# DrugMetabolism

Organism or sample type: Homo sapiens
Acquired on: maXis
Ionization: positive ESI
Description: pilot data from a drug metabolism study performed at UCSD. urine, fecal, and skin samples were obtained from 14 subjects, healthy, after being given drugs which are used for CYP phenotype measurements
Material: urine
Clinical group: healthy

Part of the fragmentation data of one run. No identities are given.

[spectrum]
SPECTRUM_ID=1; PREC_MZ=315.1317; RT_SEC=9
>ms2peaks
> 82.026[3]
> 105.028[10]
> 149.054[100]
> 149.153[2]
> 150.062[10]
> 164.891[3]
> 192.904[2]
> 195.036[4]
> 196.957[3]
> 214.915[2]
> 230.884[3]
> 235.045[5]
> 266.904[4]
> 272.931[4]
> 274.884[3]
> 285.911[3]
> 290.895[4]
> 302.905[4]
> 313.167[3]

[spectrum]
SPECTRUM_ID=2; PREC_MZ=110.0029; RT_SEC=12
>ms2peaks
> 82.007[72]
> 83.008[11]
> 86.986[100]
> 87.988[9]
> 90.938[8]
> 95.980[13]
> 96.981[29]
> 97.984[23]
> 100.019[67]
> 104.998[81]
> 107.025[13]
> 110.002[54]

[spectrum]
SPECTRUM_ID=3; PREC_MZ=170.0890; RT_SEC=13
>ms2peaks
> 84.953[3]
> 88.948[1]
> 96.060[7]
> 97.062[1]
> 105.002[3]
> 109.070[8]
> 110.006[3]
> 124.057[3]
> 124.082[20]
> 126.096[11]
> 135.058[2]
> 146.023[2]
> 147.021[2]
> 151.035[2]
> 153.063[2]
> 170.090[100]

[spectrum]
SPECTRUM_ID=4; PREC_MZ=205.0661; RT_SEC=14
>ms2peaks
> 83.014[3]
> 90.974[4]
> 98.979[5]
> 116.067[2]
> 116.990[3]
> 119.990[3]
> 132.092[3]
> 133.089[3]
> 135.003[3]
> 144.987[18]
> 145.043[15]
> 145.983[4]
> 158.027[3]
> 162.978[5]
> 162.999[24]
> 180.986[2]
> 181.008[7]
> 182.022[3]
> 187.103[4]
> 205.065[100]

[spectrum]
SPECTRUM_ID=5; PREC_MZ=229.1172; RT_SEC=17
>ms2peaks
> 96.039[14]
> 116.062[8]
> 119.039[7]
> 132.062[31]
> 133.042[8]
> 135.944[6]
> 169.035[8]
> 226.945[12]
> 229.118[100]

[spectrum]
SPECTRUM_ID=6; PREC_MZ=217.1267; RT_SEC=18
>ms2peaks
> 84.074[3]
> 106.041[4]
> 113.061[9]
> 121.083[7]
> 126.078[5]
> 129.134[4]
> 130.111[5]
> 136.922[4]
> 144.992[4]
> 152.063[3]
> 157.092[7]
> 158.073[12]
> 158.097[11]
> 169.033[14]
> 169.087[5]
> 172.946[5]
> 173.016[7]
> 175.090[4]
> 175.144[5]
> 177.942[4]
> 191.020[3]
> 197.011[4]
> 200.101[24]
> 204.035[3]
> 217.125[100]

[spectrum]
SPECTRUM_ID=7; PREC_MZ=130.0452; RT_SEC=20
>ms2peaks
> 84.038[65]
> 84.954[1]
> 102.047[2]
> 110.973[2]
> 130.046[100]

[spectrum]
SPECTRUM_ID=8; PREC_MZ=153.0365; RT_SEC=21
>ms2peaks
> 110.026[10]
> 153.037[100]

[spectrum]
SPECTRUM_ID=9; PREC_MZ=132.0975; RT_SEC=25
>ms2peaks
> 86.090[45]
> 90.049[8]
> 113.957[6]
> 132.097[100]

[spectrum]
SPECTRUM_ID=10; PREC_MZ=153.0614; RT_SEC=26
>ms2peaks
> 131.969[2]
> 134.935[3]
> 136.033[49]
> 137.040[4]
> 153.062[100]

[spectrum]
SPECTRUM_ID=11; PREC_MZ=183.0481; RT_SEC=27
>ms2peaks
> 84.953[5]
> 123.072[6]
> 136.931[4]
> 138.050[4]
> 139.083[5]
> 140.038[9]
> 140.920[5]
> 141.953[13]
> 154.086[6]
> 159.963[19]
> 160.965[12]
> 162.012[7]
> 164.060[8]
> 166.039[7]
> 168.028[11]
> 169.033[4]
> 177.976[4]
> 183.047[100]

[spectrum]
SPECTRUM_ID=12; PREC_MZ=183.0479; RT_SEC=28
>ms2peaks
> 90.946[6]
> 106.935[5]
> 112.950[4]
> 113.955[5]
> 114.960[6]
> 123.113[4]
> 136.072[5]
> 136.931[5]
> 137.064[4]
> 140.039[9]
> 141.956[20]
> 148.035[15]
> 148.938[5]
> 154.937[5]
> 159.005[4]
> 159.961[19]
> 160.975[4]
> 165.006[4]
> 165.996[5]
> 166.022[8]
> 166.048[22]
> 168.025[8]
> 183.048[100]

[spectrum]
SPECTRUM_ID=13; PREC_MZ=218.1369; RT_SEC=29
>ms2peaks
> 85.008[7]
> 85.022[10]
> 88.033[18]
> 100.073[7]
> 105.031[10]
> 106.040[7]
> 112.070[18]
> 113.074[9]
> 114.036[7]
> 120.941[5]
> 130.046[38]
> 144.099[4]
> 154.937[7]
> 157.069[6]
> 157.093[13]
> 159.062[21]
> 172.950[5]
> 175.087[6]
> 175.104[13]
> 178.073[5]
> 199.121[8]
> 213.978[8]
> 218.135[100]

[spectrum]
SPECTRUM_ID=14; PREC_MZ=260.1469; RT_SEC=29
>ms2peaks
> 85.025[100]
> 99.036[85]
> 144.094[43]
> 201.072[38]
> 203.073[33]
> 223.103[40]
> 240.922[30]
> 244.088[57]
> 244.900[37]

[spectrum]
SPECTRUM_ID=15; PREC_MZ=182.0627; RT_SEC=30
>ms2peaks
> 91.942[6]
> 113.957[6]
> 118.940[4]
> 121.069[6]
> 134.932[4]
> 138.069[5]
> 139.054[5]
> 140.037[6]
> 140.947[4]
> 140.961[4]
> 141.955[20]
> 158.979[6]
> 159.965[13]
> 165.030[5]
> 167.043[4]
> 182.064[100]

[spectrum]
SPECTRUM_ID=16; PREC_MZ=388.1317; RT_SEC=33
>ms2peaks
> 110.063[4]
> 134.053[5]
> 152.066[100]
> 153.055[8]
> 153.071[12]
> 224.110[4]
> 240.916[4]
> 248.903[7]
> 249.090[5]
> 272.119[6]
> 288.959[4]
> 328.104[10]
> 329.109[5]
> 359.884[4]
> 371.860[6]
> 386.237[5]

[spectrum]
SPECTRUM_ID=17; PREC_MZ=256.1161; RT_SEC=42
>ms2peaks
> 85.023[15]
> 133.085[7]
> 142.941[3]
> 144.100[3]
> 176.942[4]
> 177.035[3]
> 183.911[4]
> 187.017[4]
> 197.040[6]
> 213.924[7]
> 229.964[5]
> 231.929[8]
> 247.939[7]
> 256.116[100]

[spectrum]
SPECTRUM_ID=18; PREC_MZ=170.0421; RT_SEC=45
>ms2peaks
> 81.025[3]
> 84.954[4]
> 95.006[62]
> 124.033[100]
> 125.037[8]
> 136.918[3]
> 152.007[6]
> 152.028[39]
> 165.022[7]
> 170.042[33]

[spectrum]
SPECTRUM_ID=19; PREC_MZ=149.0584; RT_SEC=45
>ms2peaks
> 105.025[12]
> 122.995[7]
> 149.056[100]

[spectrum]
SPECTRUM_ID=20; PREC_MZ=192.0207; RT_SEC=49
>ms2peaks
> 111.036[8]
> 126.993[5]
> 157.028[13]
> 192.024[100]

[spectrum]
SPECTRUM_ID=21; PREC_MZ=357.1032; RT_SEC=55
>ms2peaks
> 105.028[6]
> 117.073[10]
> 163.074[9]
> 180.099[10]
> 181.068[100]
> 182.080[6]
> 223.087[22]
> 242.005[9]
> 247.080[7]
> 268.891[11]
> 274.895[8]
> 277.911[10]
> 278.963[9]
> 292.876[6]
> 295.047[7]
> 296.899[9]
> 313.158[7]
> 321.072[9]
> 322.079[7]
> 333.859[9]
> 338.851[6]
> 339.084[22]
> 352.898[6]
> 355.082[7]
> 355.295[12]
> 357.102[23]

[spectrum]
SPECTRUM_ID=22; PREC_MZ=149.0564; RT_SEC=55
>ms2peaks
> 80.984[7]
> 105.027[19]
> 126.995[5]
> 131.999[8]
> 149.054[100]

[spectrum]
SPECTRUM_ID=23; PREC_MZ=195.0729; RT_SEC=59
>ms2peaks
> 102.081[6]
> 113.983[5]
> 117.930[7]
> 120.040[100]
> 120.067[6]
> 121.025[50]
> 124.008[6]
> 135.042[5]
> 135.082[5]
> 141.926[5]
> 149.958[10]
> 159.982[9]
> 172.903[4]
> 181.044[10]
> 195.071[29]

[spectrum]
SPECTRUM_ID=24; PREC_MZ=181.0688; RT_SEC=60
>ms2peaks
> 90.941[4]
> 97.963[6]
> 100.938[6]
> 105.030[4]
> 121.022[5]
> 138.062[10]
> 139.958[5]
> 140.040[5]
> 141.956[8]
> 159.966[13]
> 163.057[4]
> 181.068[100]

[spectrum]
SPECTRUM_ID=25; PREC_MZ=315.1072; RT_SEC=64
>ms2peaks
> 140.066[9]
> 149.057[100]
> 150.062[12]
> 151.065[11]
> 182.069[10]
> 193.073[7]
> 196.945[5]
> 214.040[4]
> 230.962[5]
> 244.940[6]
> 252.910[5]
> 291.895[4]
> 295.227[6]
> 313.138[6]

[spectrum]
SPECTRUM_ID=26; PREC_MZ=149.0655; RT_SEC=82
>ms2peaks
> 89.053[35]
> 105.029[100]
> 106.029[31]
> 142.979[30]
> 145.988[44]

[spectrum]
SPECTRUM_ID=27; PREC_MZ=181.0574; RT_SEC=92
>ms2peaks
> 89.931[7]
> 124.034[17]
> 127.963[10]
> 135.050[71]
> 141.953[28]
> 158.970[4]
> 159.979[9]
> 177.977[5]
> 181.058[100]

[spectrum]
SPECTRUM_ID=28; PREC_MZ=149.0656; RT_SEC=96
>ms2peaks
> 105.026[100]
> 131.998[36]

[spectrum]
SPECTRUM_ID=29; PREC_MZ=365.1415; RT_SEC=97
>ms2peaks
> 235.094[77]
> 236.932[51]
> 237.107[56]
> 256.871[46]
> 303.777[100]
> 323.019[64]
> 333.862[44]

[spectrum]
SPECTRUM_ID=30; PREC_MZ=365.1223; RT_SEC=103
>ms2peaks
> 190.083[44]
> 210.890[44]
> 243.082[77]
> 252.942[79]
> 259.923[51]
> 274.901[56]
> 295.171[49]
> 318.855[46]
> 320.837[41]
> 322.906[100]
> 344.892[49]
> 361.887[41]

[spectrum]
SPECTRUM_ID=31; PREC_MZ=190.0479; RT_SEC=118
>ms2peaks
> 144.041[5]
> 148.965[4]
> 162.054[15]
> 172.039[11]
> 179.045[5]
> 190.047[100]

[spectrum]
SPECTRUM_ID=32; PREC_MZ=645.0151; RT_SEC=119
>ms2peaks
> 239.059[42]
> 269.094[58]
> 270.022[42]
> 306.856[56]
> 414.001[40]
> 428.725[37]
> 452.048[47]
> 463.744[37]
> 469.062[49]
> 481.981[65]
> 489.951[63]
> 504.017[60]
> 534.926[47]
> 546.103[49]
> 548.244[77]
> 565.955[70]
> 595.820[51]
> 645.011[100]

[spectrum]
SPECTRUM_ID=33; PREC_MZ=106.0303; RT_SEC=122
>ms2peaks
> 104.845[5]
> 105.028[100]
> 106.030[33]

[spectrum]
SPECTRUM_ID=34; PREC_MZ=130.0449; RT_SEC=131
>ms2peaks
> 83.055[6]
> 84.039[49]
> 84.097[4]
> 85.039[5]
> 130.046[100]

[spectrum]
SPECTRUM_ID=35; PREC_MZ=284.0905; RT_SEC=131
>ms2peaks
> 84.040[9]
> 91.049[100]
> 92.047[11]
> 101.062[11]
> 123.998[8]
> 126.091[7]
> 129.065[11]
> 130.048[34]
> 141.030[7]
> 147.074[26]
> 148.078[9]
> 149.075[7]
> 151.047[8]
> 152.029[15]
> 160.024[8]
> 165.049[6]
> 166.043[21]
> 169.056[8]
> 188.037[9]
> 192.031[6]
> 206.044[21]
> 210.042[8]
> 221.043[12]
> 225.070[58]
> 226.068[10]
> 241.288[8]
> 259.079[38]
> 260.060[18]
> 270.072[18]
> 277.084[99]
> 278.078[17]
> 280.099[7]
> 282.164[8]
> 284.091[43]

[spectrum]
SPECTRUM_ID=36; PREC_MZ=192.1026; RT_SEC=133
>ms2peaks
> 91.046[27]
> 115.061[10]
> 115.996[7]
> 124.004[15]
> 129.016[9]
> 148.023[6]
> 161.039[8]
> 167.970[7]
> 168.961[4]
> 170.043[30]
> 171.045[6]
> 175.074[100]
> 178.969[5]
> 179.051[38]
> 189.063[10]
> 192.101[21]

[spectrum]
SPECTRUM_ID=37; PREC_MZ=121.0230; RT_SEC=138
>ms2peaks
> 96.990[15]
> 121.023[100]

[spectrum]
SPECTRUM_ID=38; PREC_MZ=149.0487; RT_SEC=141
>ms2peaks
> 105.031[100]
> 121.060[30]
> 130.090[41]

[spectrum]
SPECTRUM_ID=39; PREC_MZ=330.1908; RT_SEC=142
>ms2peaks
> 81.062[7]
> 149.006[5]
> 149.056[42]
> 151.071[12]
> 154.082[18]
> 155.067[5]
> 176.042[6]
> 181.094[10]
> 186.990[12]
> 189.111[7]
> 191.078[5]
> 230.043[7]
> 237.013[7]
> 238.038[8]
> 249.853[6]
> 251.909[5]
> 253.105[15]
> 267.154[7]
> 271.122[5]
> 287.143[5]
> 313.211[6]
> 330.191[100]

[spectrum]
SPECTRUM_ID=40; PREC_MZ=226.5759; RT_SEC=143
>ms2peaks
> 76.013[3]
> 88.039[2]
> 90.962[2]
> 93.061[4]
> 104.975[3]
> 107.984[4]
> 120.005[13]
> 120.078[5]
> 121.010[3]
> 122.020[15]
> 123.028[14]
> 124.030[5]
> 136.069[3]
> 149.073[6]
> 150.086[28]
> 151.078[8]
> 152.085[20]
> 152.980[3]
> 153.993[4]
> 164.092[4]
> 165.095[4]
> 166.064[100]
> 167.064[6]
> 168.097[6]
> 169.111[2]
> 181.035[16]
> 182.043[20]
> 182.060[11]
> 183.045[3]
> 183.067[4]
> 184.065[5]
